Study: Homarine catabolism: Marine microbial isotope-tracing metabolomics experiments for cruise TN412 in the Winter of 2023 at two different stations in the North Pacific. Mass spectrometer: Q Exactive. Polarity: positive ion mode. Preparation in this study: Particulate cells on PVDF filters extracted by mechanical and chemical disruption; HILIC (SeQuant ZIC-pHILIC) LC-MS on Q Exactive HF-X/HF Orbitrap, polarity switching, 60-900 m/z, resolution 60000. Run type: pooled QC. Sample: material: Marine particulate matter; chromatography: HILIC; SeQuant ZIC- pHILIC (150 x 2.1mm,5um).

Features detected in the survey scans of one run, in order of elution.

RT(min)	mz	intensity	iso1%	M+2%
7.99	632.847	7.6e4	-	-
7.99	183.077	6.4e4	-	-
7.99	122.094	5.6e4	-	-
8.01	118.419	2.2e5	-	-
8.03	117.991	1.4e5	-	-
8.03	136.022	9.3e4	-	-
8.04	113.109	1.5e5	-	-
8.04	102.055	8.4e4	-	-
8.06	123.103	8.0e4	-	-
8.06	110.097	6.3e4	-	-
8.07	235.165	2.2e5	-	-
8.07	380.874	1.5e5	-	-
8.07	133.105	7.1e4	-	-
8.09	166.098	2.9e5	-	-
8.09	296.918	2.7e5	-	-
8.09	202.922	2.7e5	-	-
8.09	318.900	2.5e5	-	-
8.09	103.087	2.3e5	-	-
8.09	129.957	2.1e5	-	-
8.09	358.880	1.9e5	-	-
8.09	380.900	1.9e5	-	-
8.09	232.119	1.7e5	-	-
8.09	402.882	1.1e5	-	-
8.09	446.846	9.5e4	-	-
8.09	116.071	7.6e4	-	-
8.09	166.975	7.5e4	-	-
8.10	118.019	1.5e5	-	-
8.10	205.126	9.8e4	-	-
8.10	88.113	6.0e4	-	-
8.12	121.090	8.8e4	-	-
8.12	284.294	7.0e4	-	-
8.12	256.059	6.5e4	-	-
8.12	213.093	5.1e4	-	-
8.14	113.109	1.6e5	-	-
8.14	130.086	5.8e4	-	-
8.15	155.054	2.2e5	-	-
8.15	133.032	1.1e5	-	-
8.15	312.040	1.0e5	-	-
8.15	240.142	8.4e4	-	-
8.15	142.086	5.8e4	-	-
8.15	116.107	5.4e4	-	-
8.18	242.150	1.2e5	-	-
8.20	152.057	2.0e5	-	-
8.20	161.092	8.7e4	-	-
8.21	276.934	7.5e4	-	-
8.21	193.095	6.7e4	-	-
8.21	195.996	5.4e4	-	-
8.21	329.280	4.0e4	-	-
8.21	203.139	3.7e4	-	-
8.23	115.123	5.5e4	-	-
8.23	259.147	4.7e4	-	-
8.23	226.180	3.8e4	-	-
8.24	130.050	2.6e5	-	-
8.24	316.927	1.0e5	-	-
8.24	268.104	8.2e4	-	-
8.24	250.051	5.5e4	-	-
8.24	284.197	4.8e4	-	-
8.26	152.057	1.7e5	-	-
8.26	235.080	1.1e5	-	-
8.26	290.086	8.0e4	-	-
8.26	84.045	6.2e4	-	-
8.26	152.047	5.1e4	-	-
8.26	172.097	3.3e4	-	-
8.27	400.244	5.6e4	-	-
8.29	164.057	2.1e5	-	-
8.29	210.962	4.8e4	-	-
8.31	186.039	1.8e5	-	-
8.31	198.087	8.7e4	-	-
8.31	199.058	6.2e4	-	-
8.31	216.095	3.1e4	-	-
8.32	193.020	4.2e4	-	-
8.32	144.065	4.0e4	-	-
8.32	150.027	3.0e4	-	-
8.34	332.096	4.6e4	-	-
8.37	138.043	4.4e4	-	-
8.37	223.096	4.3e4	-	-
8.37	163.013	3.9e4	-	-
8.39	113.000	8.8e4	-	-
8.39	192.952	7.4e4	-	-
8.39	123.021	5.3e4	-	-
8.39	109.102	3.1e4	-	-
8.39	126.092	3.1e4	-	-
8.40	269.088	1.8e5	13	-
8.40	180.952	6.0e4	-	-
8.42	160.097	2.6e5	9	-
8.42	382.898	7.3e4	-	-
8.43	226.936	2.7e5	15	-
8.43	76.076	2.7e5	-	-
8.43	87.056	2.2e5	-	-
8.43	103.087	2.1e5	-	-
8.43	143.082	1.8e5	-	-
8.43	100.040	1.6e5	-	-
8.43	81.045	1.6e5	-	-
8.43	82.538	1.5e5	-	-
8.43	162.929	1.5e5	-	-
8.43	144.077	1.4e5	-	-
8.43	168.077	1.3e5	-	-
8.43	129.066	1.3e5	-	-
8.43	102.034	1.3e5	-	-
8.43	236.114	1.2e5	-	-
8.43	176.139	9.2e4	-	-
8.43	103.051	8.5e4	-	-
8.43	69.045	8.5e4	-	-
8.43	186.124	7.8e4	-	-
8.43	137.984	7.8e4	-	-
8.43	91.051	6.6e4	-	-
8.43	88.051	6.6e4	-	-
8.43	130.958	6.3e4	-	-
8.43	72.045	6.0e4	-	-
8.43	230.140	5.9e4	-	-
8.43	245.150	5.8e4	-	-
8.43	274.936	5.3e4	-	-
8.43	160.108	5.2e4	-	-
8.43	130.061	4.8e4	-	-
8.43	60.056	4.5e4	-	-
8.43	94.547	4.0e4	-	-
8.43	90.055	3.6e4	-	-
8.45	139.087	2.9e5	-	-
8.45	176.093	2.8e5	-	-
8.45	195.124	2.6e5	-	-
8.45	204.124	2.6e5	-	-
8.45	124.041	2.5e5	-	-
8.45	232.119	2.5e5	-	-
8.45	292.908	2.4e5	-	-
8.45	202.922	2.3e5	-	-
8.45	153.077	2.3e5	-	-
8.45	141.066	2.2e5	-	-
8.45	96.056	2.2e5	-	-
8.45	123.055	1.9e5	-	-
8.45	222.135	1.8e5	-	-
8.45	107.061	1.7e5	-	-
8.45	233.114	1.7e5	-	-
8.45	195.088	1.6e5	-	-
8.45	135.066	1.5e5	-	-
8.45	172.108	1.5e5	-	-
8.45	231.135	1.4e5	-	-
8.45	111.067	1.2e5	-	-
8.45	268.893	1.1e5	-	-
8.45	129.957	1.1e5	-	-
8.45	120.056	1.0e5	-	-
8.45	206.140	1.0e5	-	-
8.45	217.108	9.6e4	-	-
8.45	141.102	9.2e4	-	-
8.45	119.083	9.1e4	-	-
8.45	244.119	8.7e4	-	-
8.45	127.050	8.4e4	-	-
8.45	162.077	8.1e4	-	-
8.45	270.147	8.0e4	-	-
8.45	218.139	7.6e4	-	-
8.45	198.124	7.3e4	-	-
8.45	257.151	7.1e4	-	-
8.45	96.045	7.0e4	-	-
8.45	93.045	7.0e4	-	-
8.45	82.066	5.2e4	-	-
8.45	139.050	5.2e4	-	-
8.45	105.045	4.8e4	-	-
8.45	226.108	4.3e4	-	-
8.45	252.916	3.7e4	-	-
8.46	307.044	4.3e4	-	-
8.48	152.071	7.3e4	-	-
8.49	205.097	1.2e5	-	-
8.51	343.295	4.1e4	-	-
8.52	113.109	1.4e5	-	-
8.52	188.071	1.4e5	16	-
8.52	119.083	5.6e4	-	-
8.52	383.399	4.1e4	-	-
8.52	222.112	3.6e4	-	-
8.54	208.100	4.7e4	-	-
8.54	228.232	4.0e4	-	-
8.54	632.847	3.4e4	-	-
8.54	201.025	3.2e4	-	-
8.56	146.081	3.7e4	-	-
8.57	60.058	3.1e4	-	-
8.59	290.269	5.2e4	-	-
8.62	526.883	4.7e4	-	-
8.62	84.012	3.7e4	-	-
8.62	486.865	3.5e4	-	-
8.62	174.124	3.2e4	-	-
8.62	319.895	3.1e4	-	-
8.63	141.000	1.9e5	-	-
8.63	188.038	3.8e4	-	-
8.66	112.051	1.4e5	-	-
8.66	225.079	4.1e4	-	-
8.66	252.025	3.9e4	-	-
8.68	176.128	1.2e5	-	-
8.68	209.084	6.3e4	-	-
8.68	109.102	3.5e4	-	-
8.68	126.054	3.0e4	-	-
8.69	141.066	1.8e5	-	-
8.69	159.076	1.5e5	-	-
8.69	186.112	1.1e5	-	-
8.69	252.928	3.7e4	-	-
8.69	402.016	3.0e4	-	-
8.71	159.157	4.5e4	-	-
8.72	228.196	8.8e4	-	-
8.72	548.865	3.8e4	-	-
8.72	144.927	3.2e4	-	-
8.74	123.067	2.7e5	-	-
8.74	136.087	2.4e5	-	-
8.74	64.016	2.3e5	-	-
8.74	154.097	1.6e5	-	-
8.74	151.098	1.6e5	-	-
8.74	149.082	1.5e5	-	-
8.74	152.082	1.5e5	-	-
8.74	99.067	1.3e5	-	-
8.74	202.108	1.3e5	-	-
8.74	166.098	1.2e5	-	-
8.74	128.082	1.2e5	-	-
8.74	220.118	1.1e5	-	-
8.74	108.056	1.0e5	-	-
8.74	164.093	1.0e5	-	-
8.74	165.113	9.4e4	-	-
8.74	100.051	8.6e4	-	-
8.74	148.087	8.4e4	-	-
8.74	146.075	8.2e4	-	-
8.74	192.123	7.5e4	-	-
8.74	153.077	7.3e4	-	-
8.74	103.051	6.1e4	-	-
8.74	134.071	6.0e4	-	-
8.74	257.151	5.6e4	-	-
8.74	111.039	5.3e4	-	-
8.74	213.094	4.7e4	-	-
8.74	227.211	3.9e4	-	-
8.74	231.134	3.6e4	-	-
8.74	125.090	3.4e4	-	-
8.74	308.885	3.4e4	-	-
8.74	228.123	3.3e4	-	-
8.74	139.061	3.3e4	-	-
8.74	139.123	3.0e4	-	-
8.75	180.159	6.0e4	-	-
8.75	178.111	4.9e4	-	-
8.75	119.083	4.3e4	-	-
8.75	228.232	3.7e4	-	-
8.75	105.043	3.7e4	-	-
8.75	204.087	3.6e4	-	-
8.75	180.044	3.1e4	-	-
8.75	257.267	3.0e4	-	-
8.77	102.067	2.6e5	-	-
8.77	166.046	1.7e5	-	-
8.77	117.066	1.5e5	-	-
8.77	126.066	1.4e5	-	-
8.77	80.050	1.4e5	-	-
8.77	179.121	1.1e5	-	-
8.77	114.066	1.1e5	-	-
8.77	96.056	1.0e5	-	-
8.77	146.980	9.6e4	-	-
8.77	85.051	9.4e4	-	-
8.77	162.095	8.9e4	-	-
8.77	111.092	8.4e4	-	-
8.77	127.087	8.1e4	-	-
8.77	69.045	8.0e4	-	-
8.77	115.087	7.5e4	-	-
8.77	161.091	7.2e4	-	-
8.77	111.067	7.1e4	-	-
8.77	123.055	6.9e4	-	-
8.77	159.022	6.8e4	-	-
8.77	137.057	6.8e4	-	-
8.77	120.056	6.6e4	-	-
8.77	107.061	5.5e4	-	-
8.77	248.170	4.5e4	-	-
8.77	163.033	4.5e4	-	-
8.77	226.053	4.1e4	-	-
8.77	85.040	4.0e4	-	-
8.77	127.050	4.0e4	-	-
8.77	141.102	3.3e4	-	-
8.77	144.065	3.3e4	-	-
8.77	230.140	3.2e4	-	-
8.77	215.086	3.0e4	-	-
8.79	244.093	1.8e5	23	-
8.79	228.069	1.2e5	-	-
8.79	182.067	1.2e5	-	-
8.79	96.045	1.1e5	-	-
8.79	97.040	1.0e5	-	-
8.79	236.072	1.0e5	-	-
8.79	113.046	6.2e4	-	-
8.79	210.058	5.7e4	-	-
8.79	216.096	3.8e4	-	-
8.79	219.047	3.4e4	-	-
8.79	70.041	3.3e4	-	-
8.79	170.027	3.2e4	-	-
8.80	178.118	1.1e5	-	-
8.80	324.077	6.0e4	-	-
8.80	356.191	5.0e4	-	-
8.80	120.091	3.7e4	-	-
8.82	266.075	1.7e5	-	-
8.82	81.045	1.0e5	-	-
8.82	91.030	7.3e4	-	-
8.82	115.095	3.5e4	-	-
8.85	185.092	2.6e5	16	-
8.85	179.115	7.4e4	-	-
8.85	100.112	7.3e4	-	-
8.85	177.108	6.4e4	-	-
8.85	75.100	5.9e4	-	-
8.86	165.071	3.5e4	-	-
8.88	178.107	1.5e5	-	-
8.89	172.116	2.4e5	-	-
8.89	180.118	9.7e4	-	-
8.89	113.000	6.5e4	-	-
8.89	213.123	3.5e4	-	-
8.89	122.097	3.4e4	-	-
8.91	221.084	8.6e4	-	-
8.91	176.092	8.3e4	-	-
8.91	95.050	7.0e4	-	-
8.91	424.851	3.1e4	-	-
8.92	174.112	1.6e5	-	-
8.92	530.816	5.4e4	-	-
8.92	126.092	3.5e4	-	-
8.92	108.081	3.1e4	-	-
8.94	170.118	2.0e5	-	-
8.94	274.274	5.3e4	-	-
8.94	199.180	3.8e4	-	-
8.94	168.065	3.7e4	-	-
8.94	424.864	3.6e4	-	-
8.94	227.937	3.4e4	-	-
8.94	141.113	3.1e4	-	-
8.95	89.108	4.0e4	-	-
8.97	206.139	8.4e4	-	-
8.97	362.023	5.1e4	-	-
8.97	215.164	3.2e4	-	-
8.97	159.065	3.0e4	-	-
8.97	252.916	3.0e4	-	-
8.98	102.092	1.9e5	-	-
8.98	163.110	9.8e4	-	-
8.98	259.147	5.4e4	-	-
8.98	398.872	5.2e4	-	-
8.98	446.846	5.2e4	-	-
8.98	140.107	3.8e4	-	-
8.98	101.108	3.7e4	-	-
8.98	228.080	3.4e4	-	-
8.98	392.287	3.4e4	-	-
8.98	294.906	2.9e4	-	-
9.00	325.088	8.3e4	-	-
9.00	112.175	4.7e4	-	-
9.00	149.094	3.4e4	-	-
9.01	202.922	9.6e4	-	-
9.01	215.065	8.7e4	-	-
9.01	258.131	6.3e4	-	-
9.01	201.196	4.1e4	-	-
9.01	60.058	3.8e4	-	-
9.03	149.117	4.7e4	-	-
9.03	196.021	3.7e4	-	-
9.05	153.054	2.0e5	-	-
9.05	175.036	1.6e5	-	-
9.05	294.202	3.8e4	-	-
9.05	112.420	3.7e4	-	-
9.05	632.847	3.4e4	-	-
9.05	424.851	3.2e4	-	-
9.05	80.980	3.1e4	-	-
9.05	355.368	3.0e4	-	-
9.06	144.102	2.6e5	11	-
9.06	190.013	1.4e5	-	-
9.06	237.146	1.2e5	-	-
9.06	198.079	9.5e4	-	-
9.06	197.115	5.2e4	-	-
9.06	135.030	4.9e4	-	-
9.06	213.094	4.9e4	-	-
9.06	140.054	4.2e4	-	-
9.08	245.150	3.2e4	-	-
9.09	140.082	2.7e5	-	-
9.09	168.069	2.2e5	-	-
9.09	123.067	2.0e5	-	-
9.09	136.087	1.8e5	-	-
9.09	151.098	1.6e5	-	-
9.09	126.066	1.6e5	-	-
9.09	154.097	1.6e5	-	-
9.09	99.067	1.5e5	-	-
9.09	149.082	1.3e5	-	-
9.09	179.093	1.2e5	-	-
9.09	152.082	1.2e5	-	-
9.09	358.880	1.0e5	-	-
9.09	111.092	1.0e5	-	-
9.09	138.066	9.8e4	-	-
9.09	109.076	9.4e4	-	-
9.09	175.098	9.3e4	-	-
9.09	156.077	9.0e4	-	-
9.09	146.092	8.8e4	-	-
9.09	195.088	8.4e4	-	-
9.09	150.102	8.3e4	-	-
9.09	202.109	8.3e4	-	-
9.09	193.108	7.8e4	-	-
9.09	114.066	7.6e4	-	-
9.09	139.098	7.3e4	-	-
9.09	124.051	6.8e4	-	-
9.09	134.071	6.5e4	-	-
9.09	96.056	6.1e4	-	-
9.09	260.113	5.4e4	-	-
9.09	220.118	5.4e4	-	-
9.09	188.942	5.1e4	-	-
9.09	173.082	4.9e4	-	-
9.09	222.134	4.6e4	-	-
9.09	159.077	3.7e4	-	-
9.09	142.061	3.5e4	-	-
9.09	228.934	3.2e4	-	-
9.09	284.927	3.1e4	-	-
9.11	85.077	2.7e5	-	-
9.11	103.087	1.6e5	-	-
9.11	96.081	7.3e4	-	-
9.11	119.083	6.5e4	-	-
9.11	60.058	3.7e4	-	-
9.12	81.045	9.7e4	-	-
